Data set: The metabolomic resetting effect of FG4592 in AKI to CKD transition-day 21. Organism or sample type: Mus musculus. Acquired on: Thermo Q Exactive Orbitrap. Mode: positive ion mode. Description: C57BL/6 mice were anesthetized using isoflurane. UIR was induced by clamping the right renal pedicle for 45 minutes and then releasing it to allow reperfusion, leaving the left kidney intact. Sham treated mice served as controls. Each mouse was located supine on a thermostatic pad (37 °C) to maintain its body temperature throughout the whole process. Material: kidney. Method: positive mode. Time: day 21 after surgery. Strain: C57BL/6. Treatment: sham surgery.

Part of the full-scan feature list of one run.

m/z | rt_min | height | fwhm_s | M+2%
143.1 | 0.77 | 3.1e5 | 16 | -
195.1 | 0.77 | 3.0e5 | 30 | -
140.0 | 0.77 | 2.3e5 | 31 | -
132.1 | 0.79 | 2.9e6 | 20 | -
102.1 | 0.79 | 2.3e6 | 10 | -
160.0 | 0.79 | 1.2e6 | 14 | -
149.0 | 0.79 | 1.2e6 | 39 | -
199.2 | 0.79 | 1.1e6 | 33 | -
138.1 | 0.79 | 8.4e5 | 6 | -
129.1 | 0.79 | 7.6e5 | 9 | -
125.1 | 0.79 | 5.5e5 | 27 | -
162.1 | 0.79 | 3.0e5 | 37 | -
163.0 | 0.79 | 2.4e5 | 44 | -
101.1 | 0.81 | 2.2e6 | 26 | -
155.0 | 0.81 | 1.4e6 | 10 | -
177.0 | 0.81 | 1.3e6 | 39 | -
135.1 | 0.81 | 3.3e5 | 25 | -
139.0 | 0.81 | 3.3e5 | 26 | -
156.0 | 0.84 | 6.3e5 | 24 | -
140.1 | 0.84 | 6.0e5 | 27 | -
119.1 | 0.84 | 5.2e5 | 17 | -
128.1 | 0.84 | 4.7e5 | 25 | -
191.1 | 0.84 | 2.2e5 | 6 | -
126.0 | 0.84 | 2.1e5 | 27 | -
104.1 | 0.87 | 6.2e5 | 38 | -
98.1 | 0.87 | 5.1e5 | 10 | -
99.1 | 0.87 | 4.7e5 | 25 | -
152.1 | 0.87 | 4.2e5 | 10 | -
185.1 | 0.87 | 3.2e5 | 24 | -
137.0 | 0.91 | 2.2e6 | 28 | -
124.0 | 0.91 | 1.2e6 | 39 | -
123.1 | 0.91 | 1.2e6 | 12 | -
174.1 | 0.91 | 2.4e5 | 28 | -
162.1 | 0.91 | 2.2e5 | 34 | -
205.1 | 0.94 | 3.0e6 | 22 | -
194.1 | 0.94 | 9.0e5 | 10 | -
146.1 | 0.94 | 6.2e5 | 19 | -
111.1 | 0.94 | 4.5e5 | 6 | -
100.1 | 0.94 | 3.0e5 | 30 | -
187.1 | 0.94 | 2.8e5 | 26 | -
171.1 | 0.96 | 2.6e6 | 14 | -
153.1 | 0.96 | 4.4e5 | 20 | -
143.0 | 0.98 | 1.7e6 | 10 | -
180.1 | 0.98 | 4.7e5 | 46 | -
158.0 | 0.98 | 2.7e5 | 29 | -
287.1 | 0.98 | 2.4e5 | 44 | -
102.1 | 1.01 | 2.1e6 | 4 | -
138.1 | 1.01 | 7.1e5 | 11 | -
167.1 | 1.01 | 6.6e5 | 26 | -
93.1 | 1.01 | 5.6e5 | 43 | -
99.0 | 1.01 | 4.9e5 | 21 | -
112.1 | 1.01 | 3.8e5 | 23 | -
126.1 | 1.03 | 1.2e6 | 14 | -
166.1 | 1.03 | 8.3e5 | 11 | -
119.1 | 1.03 | 5.4e5 | 16 | -
166.1 | 1.03 | 2.6e5 | 29 | -
100.1 | 1.03 | 2.6e5 | 19 | -
391.3 | 1.06 | 8.7e5 | 47 | -
237.2 | 1.06 | 4.6e5 | 29 | -
436.3 | 1.06 | 2.6e5 | 34 | -
174.1 | 1.06 | 2.2e5 | 16 | -
155.0 | 1.08 | 1.6e6 | 6 | -
129.1 | 1.08 | 7.6e5 | 17 | -
137.1 | 1.08 | 3.9e5 | 22 | -
135.1 | 1.08 | 2.5e5 | 10 | -
183.0 | 1.11 | 2.9e6 | 13 | -
142.0 | 1.11 | 2.7e6 | 30 | -
155.0 | 1.11 | 2.0e6 | 11 | -
132.0 | 1.11 | 1.6e6 | 35 | -
142.1 | 1.11 | 3.6e5 | 12 | -
182.1 | 1.11 | 2.3e5 | 17 | -
160.0 | 1.13 | 2.6e6 | 15 | -
132.1 | 1.13 | 2.5e6 | 10 | -
113.0 | 1.13 | 1.8e6 | 7 | -
144.1 | 1.13 | 1.3e6 | 16 | -
123.1 | 1.13 | 1.1e6 | 10 | -
138.1 | 1.13 | 6.9e5 | 16 | -
224.9 | 1.13 | 3.1e5 | 10 | -
100.1 | 1.13 | 2.5e5 | 11 | -
168.9 | 1.13 | 2.4e5 | 13 | -
88.0 | 1.15 | 1.2e6 | 8 | -
219.0 | 1.15 | 8.5e5 | 5 | -
170.1 | 1.15 | 6.3e5 | 6 | -
119.1 | 1.15 | 5.8e5 | 5 | -
191.1 | 1.15 | 2.3e5 | 19 | -
134.1 | 1.15 | 2.2e5 | 17 | -
162.0 | 1.17 | 4.0e6 | 6 | -
192.1 | 1.17 | 2.8e6 | 6 | 13
129.0 | 1.17 | 2.8e6 | 6 | -
85.0 | 1.17 | 2.7e6 | 5 | -
139.0 | 1.17 | 2.6e6 | 6 | -
174.0 | 1.17 | 2.1e6 | 6 | 11
101.1 | 1.17 | 2.1e6 | 10 | -
87.0 | 1.17 | 1.9e6 | 6 | -
164.1 | 1.17 | 1.6e6 | 6 | -
170.0 | 1.17 | 1.3e6 | 5 | -
101.0 | 1.17 | 1.3e6 | 5 | -
199.2 | 1.17 | 1.1e6 | 14 | -
115.0 | 1.17 | 9.9e5 | 14 | -
111.5 | 1.17 | 9.9e5 | 5 | -
224.0 | 1.17 | 9.6e5 | 8 | -
182.9 | 1.17 | 9.0e5 | 5 | -
274.0 | 1.17 | 8.2e5 | 4 | -
186.1 | 1.17 | 7.3e5 | 5 | -
106.0 | 1.17 | 6.8e5 | 6 | -
304.1 | 1.17 | 5.2e5 | 5 | -
170.0 | 1.17 | 4.8e5 | 4 | -
197.0 | 1.17 | 4.1e5 | 6 | -
108.0 | 1.17 | 3.0e5 | 6 | -
161.1 | 1.17 | 2.7e5 | 15 | -
156.1 | 1.17 | 2.5e5 | 8 | -
240.0 | 1.19 | 3.7e6 | 5 | -
85.0 | 1.19 | 3.5e6 | 5 | -
265.0 | 1.19 | 3.4e6 | 5 | -
118.1 | 1.19 | 3.3e6 | 5 | 23
235.0 | 1.19 | 3.2e6 | 5 | 13
219.0 | 1.19 | 3.2e6 | 8 | 26
185.0 | 1.19 | 3.1e6 | 6 | -
88.0 | 1.19 | 3.0e6 | 5 | -
82.0 | 1.19 | 2.9e6 | 5 | -
94.5 | 1.19 | 2.9e6 | 5 | -
217.0 | 1.19 | 2.6e6 | 5 | -
244.0 | 1.19 | 2.6e6 | 5 | -
111.0 | 1.19 | 2.5e6 | 6 | -
83.5 | 1.19 | 2.2e6 | 4 | -
116.0 | 1.19 | 2.1e6 | 6 | -
91.0 | 1.19 | 2.1e6 | 5 | -
156.0 | 1.19 | 2.0e6 | 5 | -
281.0 | 1.19 | 1.9e6 | 6 | 19
150.0 | 1.19 | 1.8e6 | 5 | -
124.0 | 1.19 | 1.8e6 | 5 | -
147.0 | 1.19 | 1.8e6 | 6 | -
83.0 | 1.19 | 1.6e6 | 6 | -
168.0 | 1.19 | 1.5e6 | 6 | 14
127.0 | 1.19 | 1.2e6 | 5 | -
122.5 | 1.19 | 1.2e6 | 5 | -
224.0 | 1.19 | 1.2e6 | 8 | -
266.0 | 1.19 | 1.2e6 | 4 | -
255.9 | 1.19 | 1.2e6 | 5 | -
119.0 | 1.19 | 1.0e6 | 5 | -
172.0 | 1.19 | 1.0e6 | 8 | -
133.0 | 1.19 | 9.9e5 | 6 | -
267.0 | 1.19 | 9.7e5 | 5 | -
193.0 | 1.19 | 9.6e5 | 34 | -
92.5 | 1.19 | 8.2e5 | 5 | -
250.9 | 1.19 | 7.9e5 | 5 | -
195.0 | 1.19 | 7.5e5 | 6 | -
108.5 | 1.19 | 7.0e5 | 6 | -
119.5 | 1.19 | 6.3e5 | 5 | -
154.9 | 1.19 | 6.1e5 | 6 | -
202.0 | 1.19 | 5.9e5 | 9 | -
198.9 | 1.19 | 5.3e5 | 4 | -
101.5 | 1.19 | 5.2e5 | 5 | -
139.5 | 1.19 | 5.0e5 | 5 | -
83.0 | 1.19 | 4.9e5 | 5 | -
97.0 | 1.19 | 4.7e5 | 6 | -
273.0 | 1.19 | 4.4e5 | 9 | -
158.0 | 1.19 | 4.3e5 | 6 | -
226.0 | 1.19 | 3.3e5 | 5 | -
297.0 | 1.19 | 2.5e5 | 8 | -
104.5 | 1.19 | 2.5e5 | 5 | -
145.0 | 1.21 | 3.6e6 | 9 | -
183.0 | 1.21 | 2.1e6 | 9 | -
235.2 | 1.21 | 1.9e6 | 4 | 23
101.0 | 1.21 | 1.2e6 | 5 | -
174.0 | 1.21 | 1.2e6 | 6 | 19
164.1 | 1.21 | 1.1e6 | 5 | -
168.0 | 1.21 | 8.1e5 | 5 | -
208.0 | 1.21 | 5.8e5 | 6 | -
135.0 | 1.21 | 2.8e5 | 10 | -
271.9 | 1.21 | 2.4e5 | 5 | -
195.6 | 1.21 | 2.1e5 | 5 | -
280.2 | 1.23 | 3.6e6 | 9 | 17
205.1 | 1.23 | 2.7e6 | 12 | -
147.1 | 1.23 | 2.0e6 | 4 | 30
215.1 | 1.23 | 1.9e6 | 4 | -
113.0 | 1.23 | 1.7e6 | 9 | -
98.5 | 1.23 | 1.5e6 | 8 | -
126.1 | 1.23 | 1.4e6 | 4 | -
144.1 | 1.23 | 1.2e6 | 8 | -
200.0 | 1.23 | 5.3e5 | 9 | -
110.1 | 1.23 | 5.2e5 | 8 | -
136.0 | 1.23 | 4.7e5 | 8 | -
83.0 | 1.23 | 4.2e5 | 4 | -
115.1 | 1.26 | 3.4e6 | 5 | -
215.1 | 1.26 | 2.5e6 | 5 | -
183.0 | 1.26 | 2.3e6 | 10 | -
137.0 | 1.26 | 1.9e6 | 6 | -
137.6 | 1.26 | 1.8e6 | 5 | -
146.1 | 1.26 | 1.7e6 | 8 | -
123.1 | 1.26 | 1.3e6 | 11 | -
144.1 | 1.26 | 1.2e6 | 14 | -
107.0 | 1.26 | 9.5e5 | 13 | -
199.2 | 1.26 | 9.4e5 | 9 | -
429.2 | 1.26 | 9.4e5 | 5 | -
124.0 | 1.26 | 9.1e5 | 10 | -
129.0 | 1.26 | 8.8e5 | 4 | -
224.1 | 1.26 | 8.8e5 | 6 | -
111.1 | 1.26 | 7.0e5 | 5 | -
120.1 | 1.26 | 6.9e5 | 12 | -
204.1 | 1.26 | 5.6e5 | 11 | -
342.1 | 1.26 | 5.6e5 | 5 | -
231.0 | 1.26 | 5.2e5 | 9 | -
320.2 | 1.26 | 5.0e5 | 8 | -
99.1 | 1.26 | 4.7e5 | 13 | -
87.0 | 1.26 | 4.1e5 | 11 | -
125.0 | 1.26 | 3.3e5 | 10 | -
201.1 | 1.26 | 3.2e5 | 14 | -
211.1 | 1.26 | 2.9e5 | 9 | -
247.9 | 1.26 | 2.8e5 | 9 | -
113.1 | 1.26 | 2.6e5 | 5 | -
148.1 | 1.28 | 2.8e6 | 5 | -
146.1 | 1.28 | 2.0e6 | 5 | -
150.0 | 1.28 | 1.8e6 | 5 | -
120.1 | 1.28 | 1.8e6 | 5 | -
161.1 | 1.28 | 1.4e6 | 7 | -
265.1 | 1.28 | 1.2e6 | 6 | -
215.1 | 1.28 | 1.0e6 | 4 | -
160.1 | 1.28 | 6.5e5 | 6 | -
112.1 | 1.28 | 5.4e5 | 10 | -
247.0 | 1.28 | 5.4e5 | 11 | -
168.1 | 1.28 | 2.5e5 | 8 | -
185.1 | 1.30 | 3.9e6 | 7 | -
129.1 | 1.30 | 3.6e6 | 7 | -
177.1 | 1.30 | 3.3e6 | 7 | -
295.1 | 1.30 | 3.2e6 | 4 | -
171.1 | 1.30 | 2.8e6 | 7 | -
359.0 | 1.30 | 2.7e6 | 4 | -
331.2 | 1.30 | 1.8e6 | 4 | -
145.1 | 1.30 | 1.6e6 | 5 | -
310.2 | 1.30 | 1.6e6 | 5 | -
347.1 | 1.30 | 1.4e6 | 7 | -
291.1 | 1.30 | 1.1e6 | 5 | -
223.1 | 1.30 | 1.0e6 | 5 | -
337.1 | 1.30 | 3.8e5 | 7 | -
261.0 | 1.30 | 3.4e5 | 11 | -
363.1 | 1.30 | 2.4e5 | 9 | -
122.1 | 1.32 | 3.2e6 | 7 | -
205.2 | 1.32 | 2.8e6 | 5 | -
200.0 | 1.32 | 1.9e6 | 8 | -
291.0 | 1.32 | 1.7e6 | 4 | -
375.0 | 1.32 | 1.6e6 | 4 | -
327.0 | 1.32 | 1.1e6 | 4 | -
225.0 | 1.32 | 1.1e6 | 8 | -
361.0 | 1.32 | 4.9e5 | 4 | -
307.0 | 1.32 | 4.3e5 | 5 | -
397.0 | 1.32 | 3.9e5 | 10 | -
392.2 | 1.32 | 3.0e5 | 9 | -
385.1 | 1.32 | 2.3e5 | 8 | -
107.0 | 1.34 | 3.4e6 | 11 | -
91.0 | 1.34 | 3.0e6 | 10 | -
260.9 | 1.34 | 2.5e6 | 4 | -
232.0 | 1.34 | 2.5e6 | 5 | -
174.9 | 1.34 | 2.4e6 | 4 | -
194.0 | 1.34 | 2.1e6 | 7 | -
159.0 | 1.34 | 1.5e6 | 8 | -
277.1 | 1.34 | 1.4e6 | 6 | -
185.1 | 1.34 | 1.2e6 | 8 | -
368.0 | 1.34 | 1.2e6 | 6 | -
310.9 | 1.34 | 1.1e6 | 6 | -
84.9 | 1.34 | 8.6e5 | 8 | -
347.1 | 1.34 | 8.3e5 | 8 | -
244.9 | 1.34 | 8.3e5 | 4 | -
138.0 | 1.34 | 7.3e5 | 7 | -
480.9 | 1.34 | 7.3e5 | 6 | -
255.1 | 1.34 | 6.4e5 | 8 | -
284.0 | 1.34 | 5.4e5 | 8 | -
746.8 | 1.34 | 3.9e5 | 8 | -
316.0 | 1.34 | 3.5e5 | 11 | -
227.1 | 1.34 | 2.5e5 | 6 | -
219.1 | 1.37 | 3.4e6 | 5 | -
157.1 | 1.37 | 2.3e6 | 9 | -
253.0 | 1.37 | 1.3e6 | 9 | -
110.1 | 1.37 | 1.1e6 | 9 | -
154.1 | 1.37 | 8.4e5 | 5 | -
218.0 | 1.37 | 7.8e5 | 5 | -
196.1 | 1.37 | 7.1e5 | 5 | -
300.0 | 1.37 | 6.9e5 | 8 | -
212.1 | 1.37 | 6.9e5 | 5 | -
323.0 | 1.37 | 6.0e5 | 6 | -
230.1 | 1.37 | 4.5e5 | 5 | -
202.0 | 1.37 | 3.8e5 | 6 | -
607.0 | 1.37 | 3.7e5 | 8 | -
389.0 | 1.37 | 2.1e5 | 7 | -
127.0 | 1.39 | 2.7e6 | 6 | -
265.1 | 1.39 | 2.2e6 | 4 | -
209.1 | 1.39 | 2.2e6 | 5 | -
205.1 | 1.39 | 1.8e6 | 5 | -
246.1 | 1.39 | 1.3e6 | 6 | -
197.1 | 1.39 | 1.2e6 | 9 | -
152.1 | 1.39 | 9.1e5 | 7 | -
320.2 | 1.39 | 6.7e5 | 3 | -
180.1 | 1.39 | 4.9e5 | 4 | -
245.0 | 1.39 | 4.6e5 | 4 | -
171.0 | 1.41 | 2.8e6 | 3 | -
271.1 | 1.41 | 1.6e6 | 3 | -
101.1 | 1.41 | 1.4e6 | 6 | -
150.0 | 1.41 | 1.4e6 | 3 | -
249.1 | 1.41 | 1.0e6 | 16 | -
188.1 | 1.41 | 9.9e5 | 3 | -
233.1 | 1.41 | 8.5e5 | 5 | -
304.1 | 1.41 | 7.6e5 | 5 | -
92.7 | 1.41 | 6.7e5 | 6 | -
293.2 | 1.41 | 6.2e5 | 3 | -
164.0 | 1.41 | 5.5e5 | 6 | -
84.0 | 1.43 | 3.7e6 | 3 | -
148.0 | 1.43 | 2.8e6 | 6 | -
481.1 | 1.43 | 2.4e6 | 5 | -
272.1 | 1.43 | 2.1e6 | 5 | -
403.1 | 1.43 | 2.0e6 | 7 | -
105.1 | 1.43 | 2.0e6 | 5 | -
289.2 | 1.43 | 1.7e6 | 5 | -
309.1 | 1.43 | 1.2e6 | 7 | -
124.0 | 1.43 | 1.2e6 | 14 | -
127.0 | 1.43 | 1.2e6 | 7 | -
398.0 | 1.43 | 1.0e6 | 8 | -
261.1 | 1.43 | 9.2e5 | 5 | -
114.1 | 1.43 | 8.2e5 | 10 | -
539.0 | 1.43 | 7.8e5 | 7 | -
523.0 | 1.43 | 7.0e5 | 6 | -
125.1 | 1.43 | 6.4e5 | 6 | -
287.1 | 1.43 | 4.5e5 | 9 | -
185.1 | 1.45 | 4.0e6 | 5 | -
263.2 | 1.45 | 3.0e6 | 6 | -
290.1 | 1.45 | 2.4e6 | 3 | -
101.1 | 1.45 | 2.2e6 | 6 | -
202.1 | 1.45 | 2.1e6 | 6 | -
121.1 | 1.45 | 2.0e6 | 6 | -
759.1 | 1.45 | 1.8e6 | 6 | -
384.1 | 1.45 | 9.9e5 | 5 | -
101.0 | 1.45 | 9.8e5 | 6 | -
347.2 | 1.45 | 9.2e5 | 7 | -
345.1 | 1.45 | 6.2e5 | 13 | -
267.1 | 1.45 | 4.2e5 | 9 | -
392.3 | 1.45 | 3.3e5 | 11 | -
174.1 | 1.47 | 4.0e6 | 3 | -
250.1 | 1.47 | 3.8e6 | 5 | -
172.1 | 1.47 | 3.7e6 | 6 | -
245.1 | 1.47 | 3.1e6 | 5 | -
233.1 | 1.47 | 2.6e6 | 5 | -
273.1 | 1.47 | 2.5e6 | 5 | -
133.1 | 1.47 | 2.2e6 | 7 | -
160.1 | 1.47 | 1.6e6 | 6 | -
113.0 | 1.47 | 1.3e6 | 7 | -
234.1 | 1.47 | 1.2e6 | 5 | -
171.1 | 1.47 | 1.1e6 | 7 | -
103.0 | 1.47 | 9.7e5 | 12 | -
277.1 | 1.47 | 6.6e5 | 10 | -
457.2 | 1.47 | 4.0e5 | 5 | -
252.1 | 1.48 | 3.0e6 | 3 | -
296.1 | 1.48 | 2.8e6 | 5 | -
278.1 | 1.48 | 2.3e6 | 5 | -
295.1 | 1.48 | 1.9e6 | 7 | -
166.1 | 1.48 | 1.8e6 | 6 | -
191.1 | 1.48 | 1.7e6 | 5 | -
282.1 | 1.48 | 1.5e6 | 6 | -
193.1 | 1.48 | 5.7e5 | 9 | -
140.1 | 1.48 | 5.5e5 | 6 | -
221.1 | 1.48 | 5.0e5 | 6 | -
259.1 | 1.48 | 4.9e5 | 10 | -
302.1 | 1.50 | 3.7e6 | 6 | -
187.1 | 1.50 | 3.2e6 | 7 | -
261.0 | 1.50 | 2.8e6 | 6 | -
204.1 | 1.50 | 2.4e6 | 7 | -
311.1 | 1.50 | 2.3e6 | 8 | -
284.1 | 1.50 | 2.2e6 | 4 | -
237.2 | 1.50 | 2.0e6 | 6 | -
178.1 | 1.50 | 1.7e6 | 3 | -
391.1 | 1.50 | 1.6e6 | 7 | -
326.0 | 1.50 | 1.2e6 | 5 | -
160.1 | 1.50 | 1.2e6 | 11 | -
170.0 | 1.50 | 1.2e6 | 6 | -
172.1 | 1.50 | 8.4e5 | 6 | -
85.0 | 1.50 | 7.7e5 | 5 | -
310.1 | 1.50 | 6.6e5 | 5 | -
408.1 | 1.50 | 6.5e5 | 5 | -
153.1 | 1.50 | 5.4e5 | 10 | -
109.0 | 1.50 | 4.4e5 | 6 | -
185.1 | 1.50 | 2.9e5 | 17 | -
261.0 | 1.52 | 4.0e6 | 6 | -
282.1 | 1.52 | 3.3e6 | 8 | -
323.1 | 1.52 | 1.9e6 | 5 | -
117.0 | 1.52 | 1.7e6 | 6 | -
296.1 | 1.52 | 1.6e6 | 7 | -
276.2 | 1.52 | 1.5e6 | 5 | -
190.1 | 1.52 | 1.3e6 | 9 | -
153.1 | 1.52 | 1.0e6 | 5 | -
138.1 | 1.52 | 8.3e5 | 9 | -
156.1 | 1.52 | 7.3e5 | 20 | -
178.1 | 1.52 | 7.1e5 | 7 | -
166.1 | 1.52 | 6.6e5 | 9 | -
135.1 | 1.52 | 6.4e5 | 7 | -
225.0 | 1.52 | 5.5e5 | 6 | -
298.1 | 1.52 | 4.6e5 | 5 | -
270.1 | 1.52 | 4.4e5 | 9 | -
222.0 | 1.52 | 4.1e5 | 7 | -
286.0 | 1.52 | 3.9e5 | 10 | -
426.2 | 1.52 | 3.3e5 | 8 | -
97.0 | 1.52 | 3.0e5 | 6 | -
335.1 | 1.55 | 3.3e6 | 5 | -
